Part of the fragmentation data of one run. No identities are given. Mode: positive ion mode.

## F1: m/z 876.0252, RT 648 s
strong (>30%): 575.5024 576.5063 577.5176 578.5219 601.5179 602.5226
medium (5-30%): 604.5363 858.7617
weak (<5%): 263.2388 265.2523 603.5348 840.7478

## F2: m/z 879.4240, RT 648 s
strong (>30%): 577.5183 579.5333 605.5502
medium (5-30%): 578.5219 580.5375 606.5547
weak (<5%): 265.2524

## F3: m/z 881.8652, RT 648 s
strong (>30%): 578.5220 579.5259 580.5327 581.5404 582.5425 606.5528 607.5569 608.5599
medium (5-30%): 577.5164 605.5488
weak (<5%): 551.5001 552.5070 599.4999 864.8029

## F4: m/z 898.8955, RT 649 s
strong (>30%): 599.5027 601.5186
medium (5-30%): 881.7591
weak (<5%): 263.2368 577.5175 600.5070 603.5317 863.7442 898.8969

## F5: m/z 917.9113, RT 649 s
strong (>30%): 603.5308 604.5385 605.5469 607.5604 617.5492 618.5526 620.5695 631.5636
medium (5-30%): 265.2529 575.4996 577.5168 601.5148 602.5220 615.5344 616.5375 619.5651 899.8995 900.8099

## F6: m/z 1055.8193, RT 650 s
strong (>30%): 601.5161 603.5313 629.5483 631.5611 633.5784
medium (5-30%): 195.0356 263.2372 265.2515 293.2831 339.2892 367.3196 575.5014 605.5476 657.5784 913.8151 1055.8112
weak (<5%): 577.5174 895.8101

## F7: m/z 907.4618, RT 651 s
strong (>30%): 604.5374 605.5430 606.5516 607.5570
medium (5-30%): 576.5068 577.5110 601.5173 602.5173 603.5316 608.5674 609.5703 632.5708 633.5722
weak (<5%): 265.2514 578.5189 610.5788 631.5649 889.8177

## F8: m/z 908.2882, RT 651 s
strong (>30%): 604.5383 605.5425 606.5477 607.5565 608.5604
medium (5-30%): 577.5118 578.5189 603.5337 609.5724 610.5745 633.5737 634.5771
weak (<5%): 576.5075 579.5226 632.5699 890.8207 904.9617

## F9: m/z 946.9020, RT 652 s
strong (>30%): 601.5184 613.4819 615.4969 771.6138 895.7381
medium (5-30%): 277.2165 489.3572 491.3726 529.3896 531.4031 599.5035 619.5554 629.4780 631.4926 646.5855 647.5861 649.5182 877.7272

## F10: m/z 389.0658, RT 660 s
strong (>30%): 116.9687 195.0366
medium (5-30%): 134.9787 371.0549 389.0677
weak (<5%): 152.9895

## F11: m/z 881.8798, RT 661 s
strong (>30%): 579.5350 580.5381 607.5641 608.5690
medium (5-30%): 551.5021 552.5052 599.5000
weak (<5%): 601.5184 603.5354 636.6005 863.7476

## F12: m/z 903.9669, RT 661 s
strong (>30%): 602.5229 603.5342 604.5376
medium (5-30%): 601.5183 605.5481 606.5519 886.7923
weak (<5%): 265.2530 630.5531 900.9522

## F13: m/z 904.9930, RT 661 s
strong (>30%): 603.5331 604.5380 605.5469
medium (5-30%): 577.5173 602.5211 606.5524 607.5604 631.5652 887.7997
weak (<5%): 265.2527 575.5008 601.5186

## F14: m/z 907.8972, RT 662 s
strong (>30%): 578.5224 605.5491 606.5532 607.5650 608.5677 634.5844
medium (5-30%): 577.5189 633.5809
weak (<5%): 265.2530 550.4912 579.5338 580.5373 604.6313 662.6162 890.8238 904.9714

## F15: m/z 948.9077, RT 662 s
strong (>30%): 601.5187 603.5347 615.4988 651.5350 773.6277 897.7550
medium (5-30%): 491.3739 531.4037 599.5025 605.5494 606.5530 607.5617 608.5674 613.4828 631.4921 634.5850 649.5135 931.7748

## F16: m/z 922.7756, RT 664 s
strong (>30%): 922.7775
medium (5-30%): 575.5012 577.5164 578.5220 579.5278 601.5172 606.5504 607.5547 615.4966 620.5677 621.5740 622.5834 623.5018 623.5854 625.5166 648.5976 649.6024 905.7592

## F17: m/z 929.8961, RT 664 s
strong (>30%): 601.5173 602.5211 629.5496 630.5523 631.5630 632.5679 912.8083
medium (5-30%): 599.4992 600.5068 603.5331 604.5380 606.5563 614.4879 627.5337 628.5369 656.5667 878.7297 894.7235

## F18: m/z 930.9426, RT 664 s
strong (>30%): 601.5167 603.5314 631.5641 633.5784
medium (5-30%): 602.5212 605.5468 629.5462 630.5536 632.5651 913.8178
weak (<5%): 577.5202 604.5361 657.5788 879.7342 895.7318

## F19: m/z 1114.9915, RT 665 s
strong (>30%): 1114.9908
medium (5-30%): 549.4851 573.4873 575.5017 577.5142 601.5120 603.5354 815.7155 829.7242 841.7250 855.7421 857.7577
weak (<5%): 547.4709 561.4918 563.5060 585.4896 599.4998 831.7502

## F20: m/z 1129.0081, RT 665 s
strong (>30%): 575.5019 601.5177 829.7272 855.7419 1129.0074
medium (5-30%): 549.4874 551.5019 573.4872 577.5176 599.5024 603.5323 831.7431 857.7563 1111.9797
weak (<5%): 547.4691 827.7120 883.7731 1125.4276

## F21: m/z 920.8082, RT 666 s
strong (>30%): 577.5192 605.5506 619.5663 621.5816 647.5970
medium (5-30%): 591.5342 593.5499 607.5646 633.5815
weak (<5%): 549.4874 551.5029 563.5029 599.5031 661.6122 675.6257 903.8380 917.9453

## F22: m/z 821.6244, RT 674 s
strong (>30%): 821.6248
medium (5-30%): 521.4570 522.4594 523.4694 524.4762 547.4727 548.4740 575.5033 576.5061 604.5400
weak (<5%): 263.2383 519.4431 549.5008 550.4897 565.3815 578.5159 603.5414 804.7114

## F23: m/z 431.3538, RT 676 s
strong (>30%): 165.0919 166.0957 195.0369 237.0835
medium (5-30%): 116.9692 163.1121 164.1160 167.0703 167.0976 178.0945 192.1106 205.1215 206.1264 403.3487 413.3682
weak (<5%): 149.0983 177.0916 191.1079

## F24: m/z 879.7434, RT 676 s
strong (>30%): 879.7420
medium (5-30%): 577.5179 578.5218 579.5306 580.5350 605.5478 606.5518
weak (<5%): 575.5051 581.5439 597.4866 599.5018 601.5157 604.5388 623.4989 861.7477 862.7897 876.9459

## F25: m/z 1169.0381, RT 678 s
strong (>30%): 895.7736 1169.0385
medium (5-30%): 575.5023 577.5165 601.5153 603.5308 613.5179 615.5341 857.7565 869.7601 871.7744 881.7626 883.7638
weak (<5%): 589.5157 591.5387 599.5031 605.5454 1151.1121

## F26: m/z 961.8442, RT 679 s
strong (>30%): 575.5032 576.5071 604.5377 662.6162 663.6277 664.6314 687.6281 688.6316
medium (5-30%): 603.5340 659.5949 660.5998 661.6121 690.6459 944.8745 958.8339
weak (<5%): 263.2376 548.4752 716.6625

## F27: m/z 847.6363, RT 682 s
strong (>30%): 550.4913 602.5216 847.6409
medium (5-30%): 547.4706 548.4755 549.4866 573.4912 574.4902 575.5040 576.5085 601.5178 830.7288
weak (<5%): 263.2372 551.5078 565.3879 604.5416 662.6144 844.9316

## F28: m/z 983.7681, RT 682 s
strong (>30%): 603.5360 675.6275
medium (5-30%): 575.4982 577.5195 591.5469 601.5148 605.5459 631.5675 673.6124 677.6415 685.6155 687.6259 701.6424 703.6614
weak (<5%): 265.2581 659.6154 957.8806 966.8525

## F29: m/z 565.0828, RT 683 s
strong (>30%): 371.0550
medium (5-30%): 195.0363 310.9975 329.0066 565.0860
weak (<5%): 116.9689 268.9485 353.0445

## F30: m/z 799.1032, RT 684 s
strong (>30%): 217.0181 411.0464 605.0752
medium (5-30%): 524.4753 525.4713 552.5123 553.5061 587.0762
weak (<5%): 195.0354 393.0450 409.7540 523.4883 551.4966 587.0568

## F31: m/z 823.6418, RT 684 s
strong (>30%): 823.6419
medium (5-30%): 523.4714 524.4756 549.4857 550.4896 577.5203 578.5219
weak (<5%): 247.1307 522.4559 525.4829 541.3809 543.3992 551.5026 552.5062 567.4014 606.5516 806.7392

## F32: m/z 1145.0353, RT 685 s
strong (>30%): 1145.0404
medium (5-30%): 577.5178 589.5179 591.5343 603.5341 615.5339 845.7579 871.7737
weak (<5%): 551.5040 575.5023 587.5046 601.5195 605.5457 843.7412 847.7770 853.7639 857.7574 1128.0167

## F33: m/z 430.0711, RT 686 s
strong (>30%): 165.0920
medium (5-30%): 137.0969 149.0979 163.1124 166.0951 175.1126 177.0914 191.1071 205.1220 219.1393 233.1539 261.1842 289.2197 303.2314 401.3441 411.3665
weak (<5%): 247.1686 402.3463

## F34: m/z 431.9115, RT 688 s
strong (>30%): 163.1142 164.1150 165.0937 166.0954 178.0957 195.0364 205.1201
medium (5-30%): 122.0996 136.0936 150.1096 167.0655 167.0979 220.1384 237.0830 238.0844 238.1109 375.3177 403.3549

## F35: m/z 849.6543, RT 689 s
strong (>30%): 552.5068 575.5038 576.5074
medium (5-30%): 549.4880 550.4911 551.5037 577.5206 578.5225 604.5360
weak (<5%): 548.4747 603.5350 832.7468 849.6512

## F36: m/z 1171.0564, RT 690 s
strong (>30%): 1171.0511
medium (5-30%): 577.5192 603.5344 615.5320 869.7582 871.7688 897.7894
weak (<5%): 575.5018 589.5175 591.5330 601.5187 605.5491 613.5139 617.5504 873.7828 879.7863 883.7721 1154.0222

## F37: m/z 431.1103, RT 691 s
strong (>30%): 195.0366 237.0835
medium (5-30%): 116.9690 431.1097
weak (<5%): 134.9794 165.0916 166.0940

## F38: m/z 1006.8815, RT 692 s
strong (>30%): 1006.8851
medium (5-30%): 967.8656
weak (<5%): 577.5064 578.5287 601.5230 603.5208 637.4659 640.5236 659.5990 664.4973 711.6230 812.6157 921.7407 967.9205 989.8032 989.8588 1003.6757

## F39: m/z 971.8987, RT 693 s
strong (>30%): 971.8936
medium (5-30%): 603.5364 674.6441 689.6437
weak (<5%): 575.4974 599.4996 600.4913 601.5140 602.5208 622.6229 672.6535 673.6525 687.6326 691.6544 715.6558 953.8719 953.9155 954.8832

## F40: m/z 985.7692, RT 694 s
strong (>30%): 602.5222 686.6047 687.6338 688.6193 688.6475 903.7388 967.8444 985.7748
medium (5-30%): 340.3055 599.4967 600.5176 601.5166 603.5287 604.5272 686.6578 689.6467 968.8698
weak (<5%): 265.2555

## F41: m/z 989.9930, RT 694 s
strong (>30%): 603.5346 604.5384 688.6320 689.6440 690.6470 692.6625 716.6628
medium (5-30%): 575.5029 576.5069 687.6279 691.6595 715.6588 972.9017 986.7847
weak (<5%): 263.2374 578.5211 718.6769

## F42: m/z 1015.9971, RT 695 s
strong (>30%): 601.5188 602.5226 715.6589 716.6624 717.6749 718.6779
medium (5-30%): 575.5036 576.5065 603.5340 604.5366 629.5484 630.5528 688.6315 714.6463 741.6744 742.6772 998.9174 1012.7071

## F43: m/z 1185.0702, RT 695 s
strong (>30%): 1185.0720
medium (5-30%): 601.5190 603.5348 605.5501 883.7742 885.7880 887.8041 911.8062 1168.0436
weak (<5%): 575.5024 577.5183 602.5219 629.5484 631.5674 715.6598 716.6625 718.6786 855.7430

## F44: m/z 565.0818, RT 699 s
strong (>30%): 371.0542
medium (5-30%): 195.0361 310.9976 329.0073 565.0817
weak (<5%): 116.9688 268.9502 353.0446

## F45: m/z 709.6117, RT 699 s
strong (>30%): 709.6114
medium (5-30%): 165.0908 427.3561 445.3654
weak (<5%): 151.0762 177.0906 191.1065 203.1085 205.1217 409.3369 413.3420 428.3606 429.3682 445.3307 557.5251 681.6153 691.5974 707.3376

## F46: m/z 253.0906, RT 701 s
strong (>30%): 59.0649 116.9692 195.0374
medium (5-30%): 134.9803 253.0910
weak (<5%): 88.9386 114.9538 152.9901

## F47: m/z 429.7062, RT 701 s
strong (>30%): 165.0919
medium (5-30%): 137.0968 149.0966 163.1122 175.1121 177.0917 191.1071 205.1231 219.1389 233.1544 401.3429 411.3622
weak (<5%): 187.1123 201.1278 289.2170 303.2333 373.3126 428.0172

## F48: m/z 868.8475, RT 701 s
strong (>30%): 868.8458
medium (5-30%): 262.2538 612.6053
weak (<5%): 264.2711 265.2707 547.4742 553.5056 571.4761 573.4846 586.5889 593.5314 595.5657 597.4832 599.5043 601.5168 614.6210 851.6985 866.0714

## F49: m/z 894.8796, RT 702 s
strong (>30%): 262.2531 264.2696 597.4904 612.6088 614.6242 621.6161
medium (5-30%): 263.2616 565.5566 573.4879 579.5326 593.5460 593.5874 595.5559 599.5008 607.5606 613.6073 877.7303 877.8494

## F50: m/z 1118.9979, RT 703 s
strong (>30%): 1119.0029
medium (5-30%): 601.5189 819.7195 821.7401 1101.9790
weak (<5%): 483.4537 539.4814 575.5041 599.4998 603.5323 823.7610 847.7460 1033.9185 1058.9031 1071.9346 1083.9602

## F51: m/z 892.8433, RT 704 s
strong (>30%): 892.8367
medium (5-30%): 262.2537 577.5194 591.5322 593.5468 605.5479 612.6067 619.5640
weak (<5%): 579.5289 590.5194 592.5367 594.5491 595.5521 603.5369 604.5386 618.5499 875.7922 889.9758

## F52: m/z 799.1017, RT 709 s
strong (>30%): 217.0184 411.0470
medium (5-30%): 524.4792 525.4769 587.0565 605.0717 799.1027
weak (<5%): 393.0363 552.5059 553.5100

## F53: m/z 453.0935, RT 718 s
strong (>30%): 217.0212 259.0642 453.0948
medium (5-30%): 225.2594
weak (<5%): 227.1072 277.0709

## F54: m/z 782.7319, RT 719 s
strong (>30%): 184.0742 782.7343
medium (5-30%): 262.2544 264.2701 509.4585 523.4749 537.4824
weak (<5%): 502.5087 526.4985 551.5058 577.5190 599.5126 602.6102 723.4836 780.0530

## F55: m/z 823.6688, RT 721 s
strong (>30%): 524.4736 549.4872 550.4907 578.5220
medium (5-30%): 523.4721 551.5038 552.5076 577.5169 823.6702
weak (<5%): 521.4523 522.4587 525.4769 526.4885 606.5507 821.1168

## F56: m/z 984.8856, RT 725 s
strong (>30%): 984.8905
medium (5-30%): 599.5052 601.5195 685.6120 687.6284 967.8683
weak (<5%): 165.0907 429.3766 556.5111 577.5228 578.5219 603.5380 604.5363 686.6076 877.7269 902.7211 981.8002

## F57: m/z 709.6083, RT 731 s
strong (>30%): 709.6107
medium (5-30%): 165.0914 427.3559 429.3754 445.3678
weak (<5%): 177.0910 191.1069 203.1061 205.1221 231.1353 399.3302 409.3347 428.3660 443.3083 445.3301 557.5422 604.5377 691.6152

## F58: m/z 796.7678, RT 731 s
strong (>30%): 523.4727 551.5034
weak (<5%): 495.4409 579.5299

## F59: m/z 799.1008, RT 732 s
strong (>30%): 217.0187 411.0467 605.0748
medium (5-30%): 523.4750 524.4758 525.4792 553.5088 587.0568 799.1099
weak (<5%): 393.0354 552.5026 781.0878

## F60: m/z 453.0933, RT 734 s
strong (>30%): 217.0185 259.0660 453.0935

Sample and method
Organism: Rattus norvegicus
Study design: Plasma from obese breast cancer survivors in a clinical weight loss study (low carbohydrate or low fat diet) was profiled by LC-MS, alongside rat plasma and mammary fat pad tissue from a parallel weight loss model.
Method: QTOF positive mode
Material: mammary gland fat pad
Dataset: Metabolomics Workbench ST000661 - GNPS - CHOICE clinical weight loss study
